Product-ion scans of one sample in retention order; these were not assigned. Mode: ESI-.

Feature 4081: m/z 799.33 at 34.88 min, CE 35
453.371 29 | 483.286 46 | 527.320 59 | 571.363 36 | 700.337 100
701.447 33 | 754.475 77 | 755.548 30 | 768.469 38 | 780.433 19

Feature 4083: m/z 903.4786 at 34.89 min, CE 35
815.470 27 | 829.501 5 | 841.454 5 | 859.465 100 | 873.467 6
885.458 5

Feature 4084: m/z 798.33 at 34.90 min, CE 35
453.338 39 | 483.282 59 | 527.288 65 | 571.309 39 | 656.483 19
700.348 100 | 724.529 12 | 754.445 73 | 768.516 33 | 780.441 22

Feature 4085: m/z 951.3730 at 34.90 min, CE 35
680.444 2 | 694.528 3 | 706.283 7 | 724.357 34 | 823.485 6
835.427 24 | 853.395 100 | 933.388 70

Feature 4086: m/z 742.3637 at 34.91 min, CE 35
340.356 5 | 469.323 7 | 565.397 3 | 583.372 18 | 595.389 5
613.388 24 | 694.514 3 | 698.422 3 | 712.429 100 | 724.458 14

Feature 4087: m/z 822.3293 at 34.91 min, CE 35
340.294 8 | 341.244 8 | 552.410 7 | 567.396 4 | 595.330 26
596.365 100 | 597.359 56 | 724.862 29 | 725.480 82 | 726.425 73

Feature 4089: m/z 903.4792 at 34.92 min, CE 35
815.539 24 | 829.537 4 | 841.560 4 | 859.462 100 | 873.496 4
885.465 4

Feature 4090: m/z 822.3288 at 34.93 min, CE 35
340.300 7 | 341.311 5 | 470.286 3 | 552.484 6 | 566.372 4
595.301 21 | 596.354 77 | 597.415 21 | 725.348 100 | 726.350 27

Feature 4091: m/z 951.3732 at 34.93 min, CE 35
680.420 2 | 694.533 3 | 706.498 8 | 724.381 34 | 823.390 7
835.385 17 | 853.416 100 | 933.336 66

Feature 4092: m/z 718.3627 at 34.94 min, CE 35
545.418 2 | 546.428 9 | 547.306 2 | 590.384 6 | 631.431 3
674.651 12 | 675.414 100 | 676.419 23 | 701.393 3

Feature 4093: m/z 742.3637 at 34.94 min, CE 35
340.378 6 | 469.341 8 | 565.414 5 | 583.407 21 | 595.440 6
613.370 30 | 694.378 3 | 698.503 11 | 712.456 100 | 724.522 12

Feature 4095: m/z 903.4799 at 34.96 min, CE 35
815.565 25 | 829.604 5 | 841.516 5 | 859.472 100 | 873.572 5
885.549 4

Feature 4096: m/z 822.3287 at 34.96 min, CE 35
340.310 9 | 341.341 7 | 470.361 5 | 566.353 5 | 595.505 36
596.369 86 | 597.432 54 | 724.361 8 | 725.435 100 | 726.428 65

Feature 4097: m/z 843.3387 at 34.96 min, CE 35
455.172 4 | 467.368 5 | 595.248 8 | 613.444 5 | 763.254 3
781.381 22 | 799.360 41 | 807.335 10 | 824.866 8 | 825.480 100

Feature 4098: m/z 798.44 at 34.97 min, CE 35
453.299 32 | 483.332 51 | 527.300 68 | 571.352 37 | 656.466 18
700.331 100 | 724.611 12 | 754.542 77 | 768.571 33 | 780.393 16

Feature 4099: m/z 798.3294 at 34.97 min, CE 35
453.327 31 | 483.293 52 | 527.281 61 | 571.351 35 | 700.381 100
701.396 35 | 754.457 89 | 755.610 31 | 768.491 38 | 780.426 21

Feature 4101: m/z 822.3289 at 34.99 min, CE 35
340.352 12 | 400.339 2 | 469.361 5 | 500.383 3 | 521.479 3
551.406 7 | 565.395 6 | 584.399 2 | 595.366 100 | 724.392 98

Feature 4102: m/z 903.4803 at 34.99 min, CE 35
815.558 19 | 816.602 9 | 829.557 3 | 841.542 4 | 859.536 100
860.577 36 | 873.512 5 | 874.604 2 | 885.445 4

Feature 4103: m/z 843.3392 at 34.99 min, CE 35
369.248 5 | 455.192 2 | 467.223 6 | 595.360 6 | 613.335 4
763.378 2 | 781.383 20 | 799.371 37 | 807.343 9 | 825.402 100

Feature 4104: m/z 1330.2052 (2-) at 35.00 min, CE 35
1255.384 7 | 1268.790 7 | 1277.387 34 | 1286.170 13 | 1290.562 20
1299.138 100 | 1299.740 69 | 1308.215 80 | 1308.853 20 | 1312.773 39

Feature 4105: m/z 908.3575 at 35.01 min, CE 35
718.462 38 | 728.886 13 | 819.555 28 | 850.340 36 | 858.974 49
859.600 31 | 862.818 32 | 863.535 100 | 877.383 21 | 889.698 14

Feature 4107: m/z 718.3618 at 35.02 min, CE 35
545.398 12 | 589.413 6 | 630.451 4 | 674.374 100 | 700.415 2

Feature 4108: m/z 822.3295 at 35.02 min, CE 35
340.247 10 | 400.325 2 | 469.397 5 | 500.424 3 | 521.345 3
551.460 7 | 565.419 6 | 584.382 3 | 595.314 100 | 724.362 93

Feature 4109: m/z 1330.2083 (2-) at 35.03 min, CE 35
1255.411 4 | 1268.895 4 | 1277.177 12 | 1277.819 10 | 1286.160 6
1290.768 16 | 1299.413 100 | 1308.349 50 | 1312.540 12 | 1313.202 4

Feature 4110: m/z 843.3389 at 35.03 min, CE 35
369.328 3 | 455.206 2 | 467.412 5 | 595.356 6 | 613.452 3
763.427 4 | 781.332 29 | 799.439 39 | 807.326 9 | 825.370 100

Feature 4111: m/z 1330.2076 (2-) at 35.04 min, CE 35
1277.518 22 | 1286.531 14 | 1290.588 7 | 1291.283 10 | 1299.197 34
1299.829 100 | 1308.292 31 | 1308.980 46 | 1312.542 11 | 1313.275 18

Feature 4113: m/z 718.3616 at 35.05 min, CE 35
545.401 12 | 589.427 6 | 630.455 4 | 674.404 100 | 700.395 3

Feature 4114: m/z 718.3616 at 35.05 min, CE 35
545.380 10 | 546.396 3 | 589.378 7 | 630.464 4 | 674.409 100
675.477 30 | 700.405 3

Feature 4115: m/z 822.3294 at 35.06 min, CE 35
340.321 11 | 400.238 2 | 469.372 6 | 500.353 2 | 521.425 3
551.370 9 | 565.284 7 | 595.313 95 | 675.324 3 | 724.388 100

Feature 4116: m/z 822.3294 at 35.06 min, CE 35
340.234 12 | 400.285 2 | 469.437 6 | 500.300 2 | 551.326 5
565.379 6 | 595.323 94 | 596.425 29 | 724.386 100 | 725.357 32

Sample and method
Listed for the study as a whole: food metagenome, blank sample
Instrument: LTQ-FT (Thermo Fisher Scientific)
Sample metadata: food: Yogurt; organism: food metagenome
Data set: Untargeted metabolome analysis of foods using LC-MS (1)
